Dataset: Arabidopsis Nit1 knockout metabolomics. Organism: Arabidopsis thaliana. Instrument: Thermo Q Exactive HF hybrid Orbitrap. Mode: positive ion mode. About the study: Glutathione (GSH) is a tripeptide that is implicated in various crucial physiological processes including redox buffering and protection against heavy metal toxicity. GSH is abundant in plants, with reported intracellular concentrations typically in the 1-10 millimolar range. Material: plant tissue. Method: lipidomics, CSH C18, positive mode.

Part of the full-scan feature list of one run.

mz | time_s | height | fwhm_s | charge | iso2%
952.8337 | 641 | 7.4e5 | 4 | 1 | 31
1073.9995 | 643 | 1.5e6 | 4 | 1 | 31
173.6594 | 643 | 1.3e6 | 4 | - | -
715.5799 | 643 | 1.2e6 | 5 | 1 | 20
677.6244 | 643 | 8.7e5 | 2 | - | -
175.1486 | 643 | 8.4e5 | 5 | - | -
173.6642 | 643 | 8.2e5 | 5 | - | -
161.1326 | 643 | 7.9e5 | 4 | - | -
243.2111 | 643 | 7.9e5 | 5 | - | -
173.9102 | 643 | 6.9e5 | 4 | - | -
203.1796 | 643 | 5.6e5 | 3 | - | -
257.2265 | 643 | 5.3e5 | 5 | - | -
285.2579 | 643 | 9.6e5 | 5 | - | -
562.5353 | 643 | 8.3e5 | 8 | 1 | -
299.2737 | 643 | 7.9e5 | 5 | - | -
147.1170 | 643 | 5.3e5 | 4 | - | -
547.5156 | 644 | 9.3e5 | 7 | - | -
795.6995 | 644 | 6.2e5 | 4 | 1 | -
778.7444 | 645 | 1.9e6 | 3 | 1 | 23
885.7467 | 645 | 1.2e6 | 4 | - | -
613.5711 | 645 | 9.1e5 | 3 | 1 | -
808.5501 | 645 | 6.0e5 | 6 | - | -
747.6811 | 645 | 5.5e5 | 4 | 1 | -
141.0005 | 646 | 4.2e6 | 6 | - | -
214.1014 | 646 | 1.0e6 | 4 | - | -
992.8442 | 646 | 5.3e6 | 6 | 1 | 29
747.6087 | 646 | 1.6e6 | 6 | 1 | -
850.7866 | 646 | 9.9e5 | 4 | 1 | 18
279.1527 | 646 | 9.0e5 | 4 | - | -
886.7501 | 646 | 6.2e5 | 4 | 1 | -
997.7996 | 647 | 1.9e6 | 9 | 1 | 26
877.8062 | 647 | 1.6e6 | 7 | 1 | -
738.7135 | 647 | 6.6e5 | 5 | 1 | -
907.7739 | 649 | 3.9e6 | 5 | 1 | 22
876.8030 | 649 | 2.9e6 | 6 | - | -
831.7797 | 649 | 2.2e6 | 4 | - | -
409.3834 | 649 | 2.1e6 | 5 | 1 | -
881.7567 | 649 | 9.0e5 | 6 | - | -
749.6962 | 649 | 7.5e5 | 4 | 1 | 11
411.3996 | 649 | 7.4e5 | 5 | - | -
214.1019 | 649 | 1.4e6 | 11 | - | -
832.7833 | 650 | 6.4e5 | 4 | 1 | -
933.7896 | 651 | 4.0e6 | 7 | 1 | 22
150.0269 | 651 | 3.4e6 | 5 | 1 | -
830.7763 | 651 | 3.1e6 | 4 | - | -
848.5811 | 651 | 1.2e6 | 5 | - | -
424.7941 | 652 | 2.9e6 | 5 | 2 | -
990.8656 | 652 | 5.9e5 | 4 | 1 | -
849.5848 | 653 | 5.6e5 | 5 | - | -
411.7862 | 653 | 1.2e6 | 5 | 2 | -
959.8052 | 654 | 2.9e6 | 4 | 1 | 21
413.2667 | 654 | 2.7e6 | 11 | 1 | -
324.2172 | 654 | 7.7e5 | 44 | 1 | -
822.5658 | 654 | 5.3e5 | 4 | 1 | -
701.6219 | 655 | 6.8e5 | 5 | 1 | 20
978.8649 | 656 | 3.0e6 | 4 | 1 | -
696.6667 | 656 | 9.0e5 | 5 | 1 | 9
983.8209 | 656 | 6.6e5 | 4 | 1 | -
980.8685 | 657 | 1.5e6 | 5 | 1 | 23
868.8289 | 657 | 1.1e6 | 4 | - | -
985.8231 | 657 | 5.3e5 | 5 | 1 | -
939.9127 | 658 | 7.0e5 | 4 | 1 | 23
913.7786 | 658 | 2.9e6 | 4 | 1 | 23
613.5716 | 658 | 1.9e6 | 4 | 1 | 10
423.3991 | 658 | 1.6e6 | 3 | 1 | -
383.3676 | 658 | 7.2e5 | 3 | 1 | -
830.7761 | 659 | 3.3e6 | 4 | 1 | 20
806.5344 | 659 | 1.8e6 | 5 | 1 | 23
403.7707 | 659 | 1.2e6 | 5 | 2 | -
279.1527 | 659 | 9.9e5 | 5 | - | -
323.1970 | 659 | 5.7e5 | 28 | - | -
279.1414 | 659 | 5.6e5 | 77 | - | -
835.7316 | 659 | 5.5e5 | 4 | 1 | -
630.5982 | 659 | 5.4e5 | 4 | - | -
279.1455 | 659 | 5.4e5 | 11 | - | -
392.7785 | 661 | 5.4e5 | 4 | 2 | -
784.5502 | 661 | 7.5e5 | 6 | 1 | 11
226.9516 | 662 | 8.3e5 | 54 | - | -
810.7922 | 662 | 8.5e5 | 4 | 1 | 10
844.7920 | 662 | 8.5e5 | 5 | - | -
845.7946 | 662 | 8.3e5 | 4 | 1 | -
395.3678 | 662 | 8.1e5 | 4 | 1 | -
463.4303 | 662 | 7.7e5 | 4 | 1 | -
327.3049 | 662 | 7.4e5 | 4 | 1 | -
839.7053 | 662 | 6.2e5 | 4 | 1 | 21
325.2894 | 662 | 5.4e5 | 4 | 1 | -
562.5355 | 663 | 1.1e6 | 4 | 1 | -
726.7133 | 663 | 9.4e5 | 4 | 1 | 21
144.1749 | 663 | 7.6e5 | 119 | - | -
425.8019 | 666 | 3.6e6 | 5 | 2 | -
780.7606 | 666 | 7.2e5 | 4 | 1 | 23
913.7787 | 666 | 1.6e6 | 4 | 1 | 27
850.5970 | 666 | 1.3e6 | 6 | 1 | 16
613.5717 | 666 | 6.4e5 | 4 | 1 | -
130.1615 | 667 | 5.5e5 | 24 | - | -
409.3835 | 668 | 6.1e5 | 3 | 1 | -
696.6670 | 668 | 5.6e5 | 3 | 1 | 99
953.8101 | 669 | 2.7e6 | 3 | 1 | 27
1025.8313 | 669 | 2.4e6 | 4 | 1 | 26
747.6090 | 669 | 1.7e6 | 4 | 1 | 20
